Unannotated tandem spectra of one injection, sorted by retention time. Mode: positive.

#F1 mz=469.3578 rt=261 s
45.0421: 5
78.9974: 4
177.0768: 13
189.0476: 6
195.2266: 4
263.2999: 5
297.6991: 4
316.3436: 4
329.1631: 16
334.8112: 4
390.3315: 4
427.3911: 6
463.7717: 4
469.3549: 100

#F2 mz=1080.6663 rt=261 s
150.1007: 3
227.0884: 2
233.7973: 4
367.3483: 2
380.9917: 3
429.4402: 2
445.4442: 3
492.5206: 3
572.3175: 2
818.7112: 11
853.6045: 2
1021.9997: 4
1077.9607: 5
1080.6576: 100

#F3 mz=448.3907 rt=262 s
73.0456: 8
85.1004: 23
133.0957: 9
137.1006: 5
164.0794: 26
165.0879: 100
165.1504: 7
165.8299: 4
177.0926: 19
219.1479: 9
350.2235: 4
430.3794: 50
431.2269: 4
431.3124: 5

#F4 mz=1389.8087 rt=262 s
109.9683: 5
366.1447: 32
394.1995: 8
507.1726: 6
512.1917: 100
512.3047: 9
512.4106: 6
513.2127: 8
536.5009: 6
698.5644: 10
724.9359: 5
860.6461: 8
1024.6573: 6
1084.1309: 5

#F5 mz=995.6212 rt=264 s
140.0265: 2
151.9612: 2
315.1802: 3
408.0692: 24
408.2499: 4
408.3138: 2
450.5476: 2
452.1702: 2
483.8955: 2
565.7888: 3
815.7335: 2
948.4982: 2
981.1102: 2
995.6224: 100

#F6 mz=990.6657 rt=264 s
259.1697: 15
471.2035: 34
527.2590: 27
583.3350: 13
637.2630: 71
637.3360: 11
639.5702: 8
693.3318: 46
749.3956: 25
805.4241: 19
805.4805: 13
806.8298: 7
824.6525: 15
990.6735: 100

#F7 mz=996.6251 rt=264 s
95.1254: 10
133.0799: 2
133.1073: 2
133.1395: 2
219.1805: 2
352.2696: 3
394.1541: 2
444.7215: 2
481.0663: 3
507.5100: 4
691.5406: 4
724.4350: 3
987.7981: 3
996.6224: 100

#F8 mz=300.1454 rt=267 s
59.0287: 23
63.0252: 12
87.0557: 13
96.9316: 37
106.0637: 52
106.1043: 11
108.0817: 32
108.1091: 15
139.8428: 14
147.0938: 9
208.0590: 23
251.7160: 10
280.8075: 23
300.1473: 100

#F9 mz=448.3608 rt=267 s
43.0500: 8
85.0977: 20
86.1053: 24
149.0233: 100
149.0720: 9
150.0294: 29
164.1057: 10
165.0857: 8
167.0249: 8
187.2202: 31
214.8814: 8
223.1046: 19
353.4349: 8
421.4666: 9

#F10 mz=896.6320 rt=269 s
211.0717: 10
341.8798: 13
518.4954: 10
518.5691: 10
537.5009: 36
554.5073: 8
572.5239: 100
576.6133: 10
601.5524: 8
624.8567: 17
625.4025: 13
634.8394: 9
734.5569: 8
808.4346: 8

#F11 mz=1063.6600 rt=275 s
141.8792: 10
199.7959: 20
245.2246: 6
317.6559: 9
342.0812: 6
420.4283: 7
432.0422: 11
457.2904: 7
614.6818: 8
655.3703: 9
655.8312: 11
836.6022: 9
843.7613: 7
1063.6632: 100

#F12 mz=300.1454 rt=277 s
106.0628: 36
123.9968: 8
147.1143: 28
148.8267: 7
211.7840: 8
231.0435: 8
248.2019: 10
256.0086: 8
282.1393: 11
300.1419: 100

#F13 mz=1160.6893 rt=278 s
308.6967: 1
359.8407: 1
359.8690: 1
380.1855: 1
381.6535: 1
425.9463: 1
445.5029: 1
731.3953: 1
741.9668: 1
971.2431: 1
1024.6923: 2
1150.5938: 1
1154.3864: 1
1160.6893: 100

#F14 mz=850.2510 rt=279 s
73.0466: 11
149.0433: 6
223.0595: 19
281.0507: 23
297.0801: 24
341.0045: 16
355.0699: 100
355.1785: 7
356.0706: 6
371.1016: 85
415.0389: 6
429.0880: 52
445.1170: 34
503.1065: 15

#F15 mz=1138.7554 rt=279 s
420.6845: 10
468.4742: 12
563.2333: 15
619.2722: 8
675.3481: 14
731.4142: 18
785.3644: 13
799.4457: 6
841.3693: 12
899.5620: 19
934.6877: 7
1023.1938: 10
1083.6414: 6
1138.7462: 100

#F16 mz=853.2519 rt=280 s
74.0490: 31
223.0621: 29
355.0653: 66
356.0628: 93
357.0642: 100
371.0917: 35
372.1012: 53
373.0944: 43
374.0858: 34
429.0770: 54
430.0871: 27
431.0786: 33
446.1035: 44
469.3694: 41

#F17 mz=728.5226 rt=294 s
86.0973: 11
146.9812: 42
184.0737: 70
262.9146: 11
401.2087: 5
441.2343: 6
523.4791: 9
543.4921: 9
545.4552: 40
546.4591: 11
669.4380: 91
669.5657: 7
670.4536: 11
728.5172: 100

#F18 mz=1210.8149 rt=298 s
259.1689: 100
259.2711: 4
787.4576: 3
843.5233: 4
897.5826: 4
899.5965: 4
951.5144: 4
989.5792: 4
1007.5889: 14
1045.6663: 3
1063.6447: 17
1119.7135: 9

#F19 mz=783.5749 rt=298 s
184.0733: 100
185.0760: 12
783.5745: 30

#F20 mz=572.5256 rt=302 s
60.0433: 44
69.0682: 10
83.0835: 7
97.1029: 23
110.0917: 7
125.1341: 9
264.2675: 14
265.2510: 10
272.2623: 11
282.2776: 100
300.2950: 20
317.2834: 8
536.5007: 21
554.5197: 57

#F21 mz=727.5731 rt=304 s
86.0990: 7
89.0694: 6
304.6744: 6
311.2975: 13
321.8028: 6
417.1396: 7
522.5334: 7
544.5075: 50
545.5280: 10
667.4735: 12
668.4958: 95
669.5038: 8
669.5473: 7
727.5825: 100

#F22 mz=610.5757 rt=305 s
93.0869: 8
204.1053: 12
264.2668: 10
283.2619: 100
328.3223: 10
343.3145: 4
448.9380: 5
463.0294: 4
562.8951: 4
564.3884: 5
575.4559: 16
588.6619: 5
592.5296: 10
610.5797: 56

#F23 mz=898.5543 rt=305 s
397.3074: 8
458.5551: 3
647.5064: 5
771.4868: 14
780.5777: 6
781.5671: 4
791.1573: 8
830.5656: 100
830.8118: 3
831.6010: 15
878.7706: 6

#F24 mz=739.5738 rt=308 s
86.0604: 4
86.0954: 13
556.5094: 41
557.5032: 7
578.5143: 5
599.5110: 20
599.6284: 4
680.4999: 100
680.6898: 4
680.7386: 3
681.5158: 7
731.6789: 4
739.5781: 76

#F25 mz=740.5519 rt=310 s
44.0512: 5
71.0841: 4
86.0983: 6
107.0862: 4
146.9766: 5
203.1799: 10
283.2373: 5
313.2732: 31
556.5123: 10
557.5124: 11
599.5073: 100
600.4998: 9
680.4902: 4
681.5008: 25

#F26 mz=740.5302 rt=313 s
71.0879: 7
133.1009: 7
146.9791: 4
171.1170: 7
199.1544: 5
239.2345: 5
313.2763: 22
404.4610: 5
454.2988: 6
463.7253: 4
599.5012: 100
599.7363: 4
600.5140: 7
669.5436: 6

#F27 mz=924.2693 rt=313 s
147.0628: 8
267.0025: 8
281.0538: 15
298.0796: 8
341.0175: 16
355.0732: 87
371.1014: 100
429.0886: 50
445.1220: 39
446.1211: 12
503.1088: 16
618.2164: 11
677.9916: 10
770.9896: 10

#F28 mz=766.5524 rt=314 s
105.0660: 3
184.0719: 100
184.1594: 3
185.0798: 8
203.1826: 7
339.2850: 12
480.3279: 4
625.5187: 89
625.7245: 4
626.5146: 7

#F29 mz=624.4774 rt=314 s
57.0698: 23
158.9721: 31
176.9902: 17
226.9564: 14
269.2512: 30
269.2931: 18
283.2680: 23
284.2953: 45
297.2643: 26
343.7841: 33
541.5359: 29
568.8331: 18
578.7395: 14
624.4736: 100

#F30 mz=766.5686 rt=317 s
184.0721: 100
339.2801: 3
525.3532: 3
625.5159: 18
766.5743: 21

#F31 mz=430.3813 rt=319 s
81.0693: 3
121.0617: 4
138.0993: 5
152.0873: 9
164.0837: 44
165.0909: 100
166.0927: 5
178.1004: 5
202.1260: 5
205.1166: 17
387.3147: 5
430.3813: 55

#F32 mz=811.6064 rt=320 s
60.0802: 3
184.0729: 100
185.0748: 13
207.9933: 4
811.6036: 31

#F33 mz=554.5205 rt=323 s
57.0698: 3
95.0848: 6
252.2700: 26
264.2683: 100
282.2788: 12
506.4930: 6
518.4954: 7

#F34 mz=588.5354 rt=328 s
252.2717: 5
264.2689: 100
282.2798: 13
552.5178: 4
570.5292: 11

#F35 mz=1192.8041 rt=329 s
259.1680: 100
801.4169: 4
897.5945: 3
899.5968: 3
951.5378: 3
1007.5857: 15
1045.6534: 4
1063.6370: 16
1119.7163: 13
1192.8046: 8

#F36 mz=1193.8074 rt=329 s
259.1696: 100
260.1726: 10
1007.5925: 5
1008.5810: 9
1063.6613: 5
1064.6545: 9
1119.7056: 6
1120.7217: 7
1176.7700: 4
1193.8092: 6

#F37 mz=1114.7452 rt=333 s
592.5649: 3
610.5726: 15
628.5869: 100
629.5845: 7
790.6383: 10
961.2309: 9

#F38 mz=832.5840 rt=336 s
86.0970: 8
146.9828: 3
627.5366: 3
649.5183: 16
773.5091: 32
774.5211: 2
832.5857: 100

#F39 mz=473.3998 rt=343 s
57.0716: 6
69.0702: 7
71.0880: 8
83.0856: 15
85.1010: 5
97.0998: 14
111.1121: 6
135.0850: 5
165.0892: 46
189.1246: 6
207.1026: 100
208.1099: 8
341.3604: 4
431.3961: 4

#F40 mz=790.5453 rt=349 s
67.0610: 7
120.9653: 32
164.0049: 69
184.0732: 55
185.0887: 13
186.0718: 8
506.2484: 9
605.5511: 12
627.5342: 10
649.5161: 100
650.5196: 7
747.4894: 79
747.6171: 7
748.4963: 9

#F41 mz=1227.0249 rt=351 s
586.5173: 85
587.5222: 5
663.4946: 100
664.4993: 11

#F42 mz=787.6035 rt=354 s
60.0827: 3
86.0939: 4
184.0734: 100
185.0765: 14
787.6066: 31

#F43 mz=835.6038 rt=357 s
53.9435: 3
86.0945: 7
146.9829: 10
147.0111: 4
173.0893: 2
184.0676: 8
555.6500: 3
629.5249: 3
651.5330: 11
652.5309: 12
768.5771: 2
775.5243: 12
776.5261: 28
835.5977: 100

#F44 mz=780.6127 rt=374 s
57.0719: 14
86.0977: 8
99.1156: 4
184.0717: 100
184.1657: 4
185.1268: 4
639.5656: 40
640.5677: 4
780.6240: 31

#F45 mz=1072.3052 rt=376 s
207.0301: 10
281.0497: 33
297.0722: 6
341.0245: 6
355.0683: 100
371.0960: 81
371.1510: 13
429.0801: 50
445.1127: 37
446.1265: 17
503.1130: 38
519.1324: 13
577.1403: 16
1072.3204: 5

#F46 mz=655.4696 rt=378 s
77.0542: 42
88.9519: 58
196.0851: 42
246.9369: 72
246.9769: 87
306.0295: 51
314.9339: 62
372.8405: 41
385.1391: 50
385.2530: 39
531.4285: 49
547.7567: 41
578.5318: 42
655.4732: 100

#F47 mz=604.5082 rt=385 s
211.2236: 78
262.9114: 80
264.9216: 100
284.1430: 30
299.0855: 39
324.3428: 32
326.2909: 51
348.9463: 30
379.2334: 30
521.4752: 29
569.1748: 39
573.1510: 47
577.0513: 33
591.8004: 45

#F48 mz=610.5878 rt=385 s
43.0540: 19
45.0448: 50
45.0618: 10
57.0720: 26
95.0875: 10
264.2665: 100
282.2647: 16
284.2997: 18
311.2595: 19
313.2676: 27
337.2813: 15
530.5209: 12
548.5409: 51
575.4965: 64

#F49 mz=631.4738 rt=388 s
91.0657: 44
251.9713: 40
266.3114: 54
276.8463: 37
284.2438: 100
347.8849: 48
348.9678: 42
424.0851: 62
526.8376: 48
554.7192: 44
606.0688: 42
611.5807: 40
612.2499: 43
628.3217: 54

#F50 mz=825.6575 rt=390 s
184.0740: 100
184.1987: 4
185.0753: 7
825.6524: 27

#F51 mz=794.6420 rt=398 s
45.0334: 9
59.0580: 5
104.1055: 6
164.0102: 6
184.0752: 100
184.1602: 5
184.2029: 4
273.0966: 3
779.4012: 5
794.6351: 64

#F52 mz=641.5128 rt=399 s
110.0403: 3
150.1824: 3
320.8755: 6
366.9519: 3
379.3045: 4
408.8575: 3
459.4667: 2
477.1495: 2
485.3700: 2
509.4882: 3
558.2616: 4
566.5193: 2
594.1921: 3
641.5172: 100

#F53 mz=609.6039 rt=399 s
45.0439: 27
97.1003: 11
141.8692: 15
200.9440: 12
282.2817: 100
299.3063: 39
300.1012: 11
309.3235: 28
310.3015: 36
327.3374: 32
328.3256: 11
337.2724: 16
541.2211: 15
565.5683: 89

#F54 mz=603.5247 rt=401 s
84.9506: 7
137.0974: 8
177.1037: 6
198.1424: 6
230.9652: 5
262.9128: 18
265.2421: 6
315.3582: 6
326.6943: 6
359.4425: 6
484.3326: 6
525.7469: 6
562.2441: 7
603.5228: 100

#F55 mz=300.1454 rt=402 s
45.0329: 8
79.0611: 16
93.0585: 19
106.0664: 100
106.1414: 9
108.9737: 16
109.0094: 7
113.9174: 6
137.0272: 36
147.0859: 9
187.0698: 8
218.7952: 7
258.0987: 11
258.1309: 5

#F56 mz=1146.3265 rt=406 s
221.0826: 42
223.0617: 14
281.0536: 38
355.0670: 58
371.1056: 91
372.1165: 12
429.0833: 100
429.3930: 15
445.1235: 65
457.3886: 13
503.1105: 20
503.1935: 14
519.1398: 26
520.1151: 12

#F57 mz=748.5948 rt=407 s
82.9410: 1
88.1240: 2
184.0701: 12
193.9127: 1
225.9476: 1
257.2876: 1
265.2604: 2
389.0964: 2
477.8217: 1
540.7081: 1
715.2844: 1
743.1580: 1
746.8307: 2
748.5925: 100

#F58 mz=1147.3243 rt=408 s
281.0521: 24
295.1013: 40
297.0928: 23
341.0193: 27
355.0728: 70
371.1003: 100
372.0962: 31
429.0874: 80
430.0786: 35
445.1298: 34
446.1262: 32
503.0976: 74
519.1270: 39
1147.3159: 22

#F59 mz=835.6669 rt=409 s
86.0979: 8
277.9719: 2
278.0138: 2
386.8007: 5
414.7607: 2
504.8604: 3
652.5911: 18
721.3232: 3
758.1610: 2
765.3034: 4
776.5992: 38
777.5806: 9
777.6685: 2
835.6733: 100

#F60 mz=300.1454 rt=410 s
106.0660: 62
107.0898: 31
115.0686: 4
129.0164: 6
133.8227: 5
137.0046: 8
146.0093: 4
147.0255: 12
197.2463: 4
220.8912: 4
227.8162: 4
236.0990: 11
282.1292: 6
300.1460: 100

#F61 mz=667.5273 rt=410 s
89.0623: 15
199.8954: 3
312.3060: 6
355.2412: 2
401.0835: 2
411.2758: 8
420.9615: 6
421.2071: 2
552.9988: 3
630.6151: 2
633.6932: 2
634.4847: 2
649.2770: 3
667.5259: 100

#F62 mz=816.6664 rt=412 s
104.1030: 4
184.0715: 100
185.0766: 19
186.0794: 11
347.3080: 4
413.3191: 4
561.0098: 3
757.5378: 5

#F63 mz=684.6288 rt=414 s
89.0585: 13
92.0942: 12
133.0797: 17
252.2602: 34
264.2751: 28
282.2791: 70
300.2987: 16
421.7351: 25
601.1334: 12
640.1785: 24
662.1788: 11
666.6358: 100
666.7506: 14
667.6443: 29

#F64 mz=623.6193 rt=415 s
42.0324: 19
45.0493: 5
59.0619: 100
69.9502: 6
194.1141: 13
237.9574: 4
281.2218: 5
314.0292: 4
323.9556: 5
327.3445: 10
372.7181: 5
430.8936: 4
490.5977: 4
566.2333: 4

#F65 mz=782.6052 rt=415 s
44.0458: 28
44.0598: 13
57.0707: 29
99.1135: 25
184.0695: 100
188.1604: 28
201.2038: 20
292.2919: 23
334.3501: 14
571.2705: 14
599.4589: 16
641.5773: 78
643.2449: 15
782.5942: 37

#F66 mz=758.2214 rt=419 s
73.0453: 17
117.9862: 7
184.0639: 9
221.0857: 12
253.1231: 8
281.0542: 100
326.9622: 18
341.0204: 13
355.0602: 18
366.3076: 13
415.0381: 12
429.0840: 31
503.1006: 19
617.5726: 16

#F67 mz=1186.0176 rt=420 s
150.0003: 4
587.5450: 5
588.5682: 3
591.4919: 49
591.5707: 9
616.5523: 12
617.5101: 100
617.7906: 4
618.5259: 9
735.1747: 5
1016.2764: 3

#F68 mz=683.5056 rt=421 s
59.0591: 37
71.0786: 43
81.8975: 36
93.0073: 46
93.0333: 53
245.7194: 33
262.9264: 100
317.2541: 36
390.1728: 33
392.9247: 34
406.4747: 45
646.6022: 59
665.6431: 35
665.7339: 37

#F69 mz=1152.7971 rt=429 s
372.0129: 6
630.6641: 8
648.6336: 100
648.7590: 6
666.6313: 13
693.8403: 6
810.6884: 10
877.3751: 9
972.7902: 10
982.0289: 11
1060.1145: 10
1134.7878: 45
1135.7634: 16
1139.7826: 10

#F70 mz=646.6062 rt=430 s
211.2040: 12
252.2532: 10
262.2495: 58
264.2661: 100
264.3032: 29
265.2663: 18
280.2655: 16
282.2824: 26
303.2209: 10
309.2538: 9
365.3072: 27
598.5767: 12
610.5916: 16
628.6174: 16

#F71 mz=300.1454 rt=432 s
45.0321: 11
83.0896: 13
87.0671: 9
93.0560: 31
106.0644: 100
106.1344: 6
108.9773: 11
149.0492: 22
219.1938: 10
272.2686: 7
282.1358: 38
283.1342: 38
294.8826: 7
300.1451: 98

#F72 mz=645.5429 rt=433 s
61.0259: 8
77.9637: 5
113.1309: 35
175.1986: 7
262.2469: 24
264.2655: 39
303.2310: 59
365.2995: 100
365.4432: 6
366.2999: 8
515.6036: 6
556.9545: 9
628.6204: 18
645.5384: 50

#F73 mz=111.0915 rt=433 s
54.0668: 9
56.0484: 100
68.0503: 29
68.0754: 15
70.0630: 9
81.0444: 81
81.0940: 10
95.0563: 9
96.0706: 47
96.1046: 16

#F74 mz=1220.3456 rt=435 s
221.1057: 27
281.0515: 34
295.0927: 15
341.0164: 11
355.0634: 29
371.1021: 100
371.1909: 12
429.0821: 14
445.1200: 44
446.1208: 11
503.1003: 20
519.1423: 25
890.8195: 14
1049.1501: 12

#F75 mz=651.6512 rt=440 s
58.0687: 12
59.0599: 100
60.0608: 5
60.0812: 4
147.0264: 3
252.9739: 4
253.2055: 4
327.3386: 9
364.9301: 3
367.0174: 4
571.0717: 5
608.9146: 4

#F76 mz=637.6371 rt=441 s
45.0473: 48
54.9823: 5
59.0632: 6
77.0829: 6
112.0892: 12
244.9126: 20
309.3117: 22
310.3384: 21
327.3444: 18
337.2724: 14
339.2929: 12
376.6876: 8
593.5914: 100
593.7047: 12

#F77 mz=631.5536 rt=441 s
95.0822: 18
128.8579: 17
150.0273: 5
191.1796: 11
191.2162: 7
266.0151: 10
266.8288: 6
350.1901: 23
527.3468: 5
577.2888: 7
583.7201: 6
602.4191: 13
621.0355: 5
631.5621: 100

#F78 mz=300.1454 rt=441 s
45.0361: 4
62.0709: 5
74.0634: 6
106.0666: 59
121.0066: 15
133.0855: 17
150.0396: 4
164.1340: 4
190.8287: 5
208.0550: 6
211.1985: 6
236.0872: 9
263.0035: 4
300.1453: 100

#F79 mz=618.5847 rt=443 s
56.0823: 2
278.8958: 4
279.1836: 2
288.9128: 4
297.7066: 2
315.2316: 2
340.9463: 3
342.8149: 2
409.7109: 2
507.9770: 2
529.0980: 2
581.7428: 6
611.8649: 2
618.5820: 100

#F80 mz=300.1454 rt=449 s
46.9432: 7
59.0331: 13
93.0617: 33
106.0671: 100
106.1235: 9
110.0650: 7
117.0595: 7
177.1027: 21
194.0342: 18
200.0077: 7
236.0975: 11
247.0455: 7
254.1328: 28
254.9254: 7

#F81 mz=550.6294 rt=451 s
89.0549: 2
90.0748: 5
110.1429: 2
121.0278: 2
143.1708: 2
168.8914: 2
182.1702: 2
212.7628: 2
281.3004: 4
281.3531: 3
301.7342: 2
346.8293: 5
404.2371: 3
550.6309: 100

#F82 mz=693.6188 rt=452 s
117.0810: 7
136.1176: 4
147.0272: 11
226.9529: 10
342.3151: 5
345.2875: 10
345.3392: 5
353.4207: 4
365.7432: 4
423.0781: 4
428.8089: 5
516.0832: 6
675.2584: 5
693.6127: 100

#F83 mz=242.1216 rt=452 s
48.9357: 8
93.0532: 25
99.0703: 6
106.0668: 100
121.0482: 25
150.0308: 24
151.8284: 6
153.9867: 7
178.0612: 12
196.0713: 13
242.1235: 17

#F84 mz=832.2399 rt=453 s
207.0349: 9
221.0961: 11
267.0067: 7
276.7444: 7
281.0474: 40
295.0928: 7
341.0202: 18
355.0704: 100
356.0649: 9
415.0432: 16
429.0892: 11
503.1063: 14
669.6210: 7
832.2457: 11

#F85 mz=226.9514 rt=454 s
46.3276: 46
47.4761: 47
48.5991: 61
54.1043: 46
54.7519: 66
65.1403: 47
75.7942: 66
76.1950: 85
90.3288: 87
131.8970: 47
157.4985: 80
164.5927: 100
164.6179: 58
175.5034: 46

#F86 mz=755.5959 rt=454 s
234.0912: 8
288.9424: 9
327.1370: 9
346.8699: 22
355.1339: 8
406.6953: 17
406.7294: 17
450.3904: 10
527.2197: 10
530.4609: 10
666.0944: 10
713.9375: 8
728.1895: 8
755.5889: 100

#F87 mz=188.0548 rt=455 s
81.9130: 6
93.0571: 100
93.0934: 13
106.0611: 26
131.1363: 4
152.0266: 8
170.0485: 9
176.0594: 6

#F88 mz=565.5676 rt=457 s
44.0515: 30
59.0605: 11
167.9703: 13
205.1919: 13
238.8054: 10
281.2965: 48
282.2770: 100
299.3062: 53
309.3248: 34
310.3054: 88
319.1915: 9
327.3349: 36
507.2453: 14
565.5703: 61

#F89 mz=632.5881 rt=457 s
71.0844: 4
164.0720: 11
178.0960: 6
203.1823: 6
219.2230: 7
283.1294: 18
287.2403: 8
288.2352: 12
312.1353: 5
344.7040: 11
518.7043: 4
563.4606: 8
617.4969: 4
632.5916: 100

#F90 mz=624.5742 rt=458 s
59.0621: 29
154.1291: 3
184.0663: 6
266.2756: 7
284.3038: 8
299.3086: 9
309.3199: 7
334.0243: 4
365.3046: 100
365.3592: 18
397.9375: 7
441.9175: 7
461.8107: 4
606.6192: 16

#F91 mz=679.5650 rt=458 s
59.0614: 11
60.8866: 2
278.7324: 2
293.1937: 4
317.6683: 2
363.4109: 2
390.3233: 5
401.2558: 2
435.4844: 3
462.0443: 2
472.2863: 4
654.6716: 3
661.8356: 2
679.5643: 100

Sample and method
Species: Canis lupus familiaris
Study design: Primary metabolites were profiled in dog gastrointestinal tract contents from four sites: duodenum, ileum, colon and rectum. Samples came from six dogs euthanized for unrelated reasons.
Method: LC-QTOF CSH column, positive mode, MS/MS
Material: ileum contents (pooled)
Title: Metabolomics Workbench ST000328 - GNPS - Primary metabolites at different points along dog gastrointestinal tract (CSH chromatography)
Keywords: Metabolomics Workbench, ST000328, Metabolomics
